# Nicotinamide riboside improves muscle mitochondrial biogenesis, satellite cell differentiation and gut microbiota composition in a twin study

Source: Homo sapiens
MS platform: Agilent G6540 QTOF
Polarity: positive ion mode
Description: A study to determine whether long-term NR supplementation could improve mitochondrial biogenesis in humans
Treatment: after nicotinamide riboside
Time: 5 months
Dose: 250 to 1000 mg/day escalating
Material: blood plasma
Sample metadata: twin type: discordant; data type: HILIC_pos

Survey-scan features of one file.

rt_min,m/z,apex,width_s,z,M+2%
4.39,158.153,6.9e2,6,-,-
4.40,243.287,9.4e2,3,-,-
4.40,358.094,6.9e2,9,-,-
4.40,210.160,6.8e2,8,-,-
4.40,237.233,6.0e2,2,-,-
4.40,208.135,5.5e2,16,-,-
4.40,181.134,4.4e2,9,-,-
4.41,498.401,4.0e2,9,-,-
4.41,364.308,4.0e2,10,-,-
4.42,644.496,5.4e2,25,-,-
4.42,702.534,4.9e2,21,-,-
4.43,359.122,8.5e2,12,-,-
4.43,243.205,5.3e2,4,-,-
4.43,440.382,4.9e2,4,-,-
4.43,157.170,4.8e2,17,-,-
4.43,199.181,4.7e2,8,-,-
4.43,309.227,4.2e2,7,-,-
4.44,129.102,1.0e3,15,-,-
4.44,188.140,8.5e2,6,-,-
4.44,171.149,6.1e2,12,-,-
4.44,453.340,5.4e2,5,-,-
4.44,223.154,5.2e2,20,-,-
4.45,339.345,9.8e2,13,-,-
4.45,336.317,6.6e2,4,-,-
4.45,145.985,5.6e2,28,-,-
4.45,224.177,5.1e2,4,-,-
4.45,288.228,4.5e2,4,-,-
4.46,114.056,1.4e3,15,-,-
4.46,168.121,6.5e2,15,-,-
4.46,408.183,4.7e2,2,-,-
4.47,428.386,6.8e2,10,-,-
4.47,226.180,6.1e2,6,-,-
4.47,109.077,4.8e2,4,-,-
4.48,234.222,4.7e2,16,-,-
4.49,391.284,1.7e3,18,-,-
4.49,225.127,5.7e2,7,-,-
4.50,263.140,1.6e3,3,-,-
4.50,199.131,5.0e2,7,-,-
4.50,115.059,4.4e2,8,-,-
4.51,282.278,5.9e2,7,-,-
4.51,557.446,5.1e2,21,-,-
4.51,351.329,4.7e2,23,-,-
4.51,170.129,4.6e2,8,-,-
4.52,202.119,1.9e3,6,-,-
4.52,497.425,6.3e2,12,-,-
4.53,251.185,6.3e2,27,-,-
4.54,337.143,1.6e3,5,1,-
4.54,794.547,9.0e2,5,1,-
4.54,105.041,6.5e2,5,-,-
4.54,408.180,6.2e2,9,-,-
4.54,364.141,5.0e2,3,-,-
4.55,257.224,5.5e2,9,-,-
4.55,495.237,4.8e2,3,-,-
4.55,243.134,4.6e2,6,-,-
4.55,169.131,4.3e2,12,-,-
4.55,344.228,4.3e2,12,-,-
4.55,283.174,4.1e2,9,-,-
4.56,69.070,8.7e2,6,-,-
4.56,197.129,5.7e2,13,-,-
4.56,628.497,5.4e2,10,-,-
4.56,469.436,5.1e2,7,-,-
4.56,430.161,4.9e2,9,-,-
4.56,208.132,4.2e2,4,-,-
4.57,392.287,6.3e2,10,-,-
4.57,285.299,4.9e2,7,-,-
4.57,224.177,4.3e2,4,-,-
4.57,145.986,3.9e2,4,-,-
4.58,224.129,1.4e3,16,-,-
4.58,226.181,8.3e2,4,-,-
4.58,266.222,7.2e2,9,-,-
4.58,347.316,3.9e2,3,-,-
4.59,192.139,2.1e3,13,-,-
4.60,142.097,6.0e2,12,-,-
4.61,222.113,8.0e2,8,-,-
4.61,122.054,7.1e2,12,-,-
4.61,333.300,5.5e2,24,-,-
4.61,202.143,5.5e2,4,-,-
4.61,173.128,5.0e2,3,-,-
4.61,181.134,4.1e2,7,-,-
4.62,377.325,7.2e2,17,-,-
4.62,378.323,6.6e2,17,-,-
4.62,141.103,5.7e2,7,-,-
4.62,708.496,5.5e2,16,-,-
4.63,212.144,1.1e3,43,-,-
4.63,615.489,4.7e2,10,-,-
4.63,145.076,4.0e2,12,-,-
4.64,382.379,1.0e3,7,-,-
4.64,336.311,6.1e2,6,-,-
4.64,282.278,5.2e2,6,-,-
4.64,208.135,4.9e2,4,-,-
4.64,195.185,4.3e2,9,-,-
4.65,103.955,1.9e3,38,-,-
4.65,241.155,1.1e3,7,-,-
4.65,272.233,7.1e2,16,-,-
4.65,428.381,5.4e2,4,-,-
4.65,311.314,5.3e2,7,-,-
4.65,628.501,5.1e2,4,-,-
4.65,386.127,4.9e2,2,-,-
4.66,180.049,1.0e3,8,-,-
4.66,308.292,8.7e2,2,-,-
4.66,707.492,7.5e2,7,-,-
4.66,239.149,7.2e2,6,-,-
4.66,381.340,4.4e2,13,-,-
4.66,256.172,4.4e2,4,-,-
4.66,145.097,4.0e2,6,-,-
4.67,210.161,5.5e2,11,-,-
4.67,251.181,5.1e2,7,-,-
4.68,250.177,5.2e2,2,-,-
4.70,1383.736,7.8e2,10,-,-
4.70,106.045,5.1e2,8,-,-
4.72,736.851,5.9e2,6,-,-
4.72,65.605,5.1e2,7,-,-
4.73,531.385,5.4e2,7,-,-
4.74,304.102,1.4e3,5,-,-
4.74,1043.799,1.0e3,9,-,-
4.74,1179.773,8.7e2,9,-,-
4.74,1383.233,6.9e2,7,-,-
4.74,102.426,3.8e2,6,-,-
4.75,399.307,1.4e3,9,-,-
4.75,975.812,1.2e3,10,-,-
4.75,1213.268,6.2e2,8,-,-
4.75,1417.232,4.7e2,9,-,-
4.76,443.334,1.2e3,9,1,-
4.76,703.864,1.0e3,9,-,-
4.76,804.844,8.2e2,9,-,-
4.76,772.854,5.6e2,12,-,-
4.76,575.406,4.9e2,6,-,-
4.77,487.362,8.5e2,10,-,-
4.77,1315.247,7.7e2,6,-,-
4.77,413.322,7.1e2,10,-,-
4.77,1179.275,6.9e2,7,-,-
4.77,1043.303,4.9e2,8,-,-
4.77,60.167,4.3e2,5,-,-
4.78,140.068,2.0e3,9,-,-
4.78,1348.740,1.4e3,9,-,-
4.78,940.816,1.1e3,10,-,-
4.78,217.105,1.0e3,13,-,-
4.78,65.019,8.9e2,10,-,-
4.78,1247.260,7.0e2,5,2,-
4.78,1451.222,6.4e2,7,2,-
4.78,1111.286,6.2e2,9,-,-
4.78,341.264,5.8e2,8,-,-
4.78,1145.277,5.5e2,9,-,-
4.78,1077.293,5.0e2,6,-,-
4.78,907.330,4.8e2,9,-,-
4.78,1485.220,4.6e2,7,-,-
4.78,77.072,4.1e2,6,-,-
4.79,1076.791,1.4e3,8,-,-
4.79,1212.765,1.3e3,7,-,-
4.79,872.832,1.3e3,8,-,-
4.79,1144.781,1.2e3,9,1,-
4.79,1416.725,1.1e3,9,1,-
4.79,355.281,1.1e3,9,-,-
4.79,907.826,9.6e2,10,1,-
4.79,429.316,9.2e2,7,-,-
4.79,369.298,7.7e2,8,-,-
4.79,457.349,7.0e2,10,-,-
4.79,1587.192,7.0e2,7,2,-
4.79,54.924,6.5e2,7,-,-
4.79,975.311,5.5e2,8,-,-
4.79,976.811,5.4e2,9,-,-
4.79,568.892,5.0e2,9,-,-
4.79,1349.240,4.8e2,9,-,-
4.80,1280.754,1.4e3,9,1,-
4.80,1484.710,1.1e3,8,1,-
4.80,559.513,7.3e2,9,-,-
4.80,473.343,5.1e2,10,-,-
4.80,1009.305,4.5e2,7,2,-
4.80,430.161,4.4e2,7,-,-
4.80,1384.739,3.9e2,7,-,-
4.81,355.285,9.0e2,5,-,-
4.81,1281.256,5.8e2,9,-,-
4.81,513.418,5.2e2,8,-,-
4.82,259.153,4.3e2,9,-,-
4.82,587.546,4.1e2,18,-,-
4.82,1411.719,4.0e2,3,-,-
4.83,608.877,1.1e3,10,-,-
4.83,1044.803,6.4e2,9,-,-
4.83,1084.790,4.2e2,7,-,-
4.84,584.472,6.6e2,19,-,-
4.84,1440.690,6.5e2,3,-,-
4.84,1508.685,6.1e2,4,-,-
4.84,395.357,5.5e2,10,-,-
4.84,557.445,5.1e2,13,-,-
4.84,1016.795,4.4e2,7,-,-
4.84,1152.773,4.4e2,9,-,-
4.85,255.097,1.4e3,2,-,-
4.85,896.797,8.6e2,10,-,-
4.85,1100.759,8.3e2,6,-,-
4.85,364.339,7.7e2,6,-,-
4.85,1304.720,7.1e2,4,-,-
4.85,1168.747,6.8e2,5,-,-
4.85,122.097,5.1e2,5,-,-
4.85,744.850,5.1e2,4,-,-
4.85,156.113,5.0e2,30,-,-
4.85,1576.672,4.9e2,5,-,-
4.85,948.814,4.2e2,6,-,-
4.85,141.069,3.9e2,10,-,-
4.86,173.079,1.5e3,16,-,-
4.86,380.338,1.1e3,26,-,-
